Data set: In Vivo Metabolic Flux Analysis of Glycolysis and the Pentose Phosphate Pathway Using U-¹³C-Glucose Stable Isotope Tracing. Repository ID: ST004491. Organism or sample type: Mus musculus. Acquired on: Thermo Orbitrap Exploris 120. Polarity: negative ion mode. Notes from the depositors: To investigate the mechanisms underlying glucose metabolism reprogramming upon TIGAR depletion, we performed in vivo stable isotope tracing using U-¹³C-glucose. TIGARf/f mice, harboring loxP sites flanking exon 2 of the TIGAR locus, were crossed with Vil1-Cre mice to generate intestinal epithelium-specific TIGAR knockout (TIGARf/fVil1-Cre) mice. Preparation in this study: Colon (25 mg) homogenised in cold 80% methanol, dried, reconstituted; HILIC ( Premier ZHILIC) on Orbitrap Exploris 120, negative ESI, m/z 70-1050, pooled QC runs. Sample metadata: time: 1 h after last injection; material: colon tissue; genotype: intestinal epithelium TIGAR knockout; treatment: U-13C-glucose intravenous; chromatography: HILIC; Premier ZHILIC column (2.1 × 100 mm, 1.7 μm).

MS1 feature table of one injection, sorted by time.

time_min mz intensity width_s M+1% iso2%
5.11 147.030 8.2e5 6 - -
5.11 134.047 5.3e5 2 - -
5.11 692.113 4.5e5 2 - -
5.12 304.079 6.6e5 5 15 -
5.12 480.030 2.6e5 2 - -
5.12 288.888 1.7e6 4 16 6
5.12 1009.165 6.4e5 2 44 16
5.12 190.951 5.6e5 1 - -
5.12 270.877 4.1e5 4 - -
5.12 684.084 3.0e5 3 27 -
5.12 991.167 2.8e5 2 42 -
5.12 404.559 2.8e5 3 40 -
5.12 335.075 2.7e5 2 - -
5.12 273.120 2.5e5 3 - -
5.12 188.963 1.1e6 1 - -
5.12 969.185 9.8e5 4 49 -
5.12 134.047 4.8e5 2 - -
5.12 86.011 3.0e5 1 - -
5.13 73.567 4.5e5 1 - -
5.13 578.010 2.9e5 2 - -
5.13 124.007 2.6e5 4 - -
5.13 760.079 2.3e5 4 - -
5.13 744.106 2.0e5 2 37 -
5.13 382.870 6.3e5 2 - -
5.13 306.981 4.0e5 2 - -
5.13 665.111 3.6e5 3 67 -
5.13 344.968 2.2e5 3 - -
5.14 652.046 1.3e6 3 21 -
5.14 86.011 6.5e5 2 - -
5.14 102.056 5.4e5 1 - -
5.14 779.111 3.2e5 3 - -
5.14 562.036 3.0e5 3 20 -
5.14 908.069 3.0e5 3 - -
5.14 168.989 2.9e5 5 - -
5.14 244.960 2.4e5 3 - -
5.14 667.119 2.4e5 2 - -
5.14 924.043 2.3e5 3 - -
5.14 198.899 2.3e5 4 - -
5.14 80.963 2.3e5 2 - -
5.14 393.018 2.2e5 2 - -
5.14 222.978 1.1e6 2 - -
5.14 425.081 5.4e5 2 18 -
5.14 544.067 5.3e5 3 - -
5.14 436.893 4.4e5 2 - -
5.14 284.941 2.2e5 2 - -
5.15 73.567 5.3e5 2 - -
5.15 198.893 5.1e5 4 - -
5.15 175.025 4.4e5 8 - -
5.15 208.916 3.3e5 4 - -
5.15 250.918 2.6e5 3 - -
5.15 176.890 2.3e5 4 - -
5.15 453.102 2.2e5 3 - -
5.15 796.076 1.8e6 3 29 -
5.15 197.895 1.7e6 4 - -
5.15 211.911 7.0e5 3 - -
5.15 194.900 7.0e5 4 - -
5.15 812.050 6.3e5 3 30 -
5.15 179.884 5.8e5 4 - -
5.15 282.038 4.1e5 2 - -
5.15 265.933 4.1e5 4 - -
5.15 545.071 4.1e5 4 - -
5.15 253.050 3.9e5 2 - -
5.15 180.900 3.8e5 4 - -
5.15 284.045 2.2e5 2 - -
5.16 342.911 1.3e6 3 - -
5.16 104.063 1.1e6 1 - -
5.16 225.062 8.5e5 8 - -
5.16 100.933 8.4e5 1 - -
5.16 173.009 6.8e5 12 - -
5.16 134.047 6.7e5 3 - -
5.16 993.656 4.9e5 2 89 -
5.16 283.944 3.6e5 2 - -
5.16 220.074 3.3e5 2 - -
5.16 200.056 2.4e5 2 - -
5.16 285.048 2.3e5 2 - -
5.16 218.067 1.7e6 2 - -
5.16 280.020 5.3e5 2 - -
5.16 219.070 5.0e5 2 - -
5.16 460.025 3.5e5 4 - -
5.16 687.107 3.2e5 1 - -
5.16 847.111 3.1e5 2 - -
5.16 299.036 2.5e5 4 - -
5.16 170.952 2.3e5 2 - -
5.17 307.115 1.8e6 2 - -
5.17 809.155 1.5e6 2 46 30
5.17 133.014 1.3e6 4 - -
5.17 281.984 1.1e6 2 24 -
5.17 831.137 7.1e5 2 - -
5.17 221.077 6.6e5 2 21 -
5.17 266.940 6.1e5 2 - -
5.17 101.024 4.9e5 3 - -
5.17 298.024 4.7e5 7 - -
5.17 363.038 3.9e5 2 - -
5.17 184.971 3.6e5 2 - -
5.17 225.099 2.7e5 2 - -
5.17 238.039 2.4e5 2 - -
5.17 131.045 1.5e6 2 - -
5.17 426.987 1.3e6 2 - -
5.17 315.081 1.3e6 2 - -
5.17 795.198 1.2e6 2 33 -
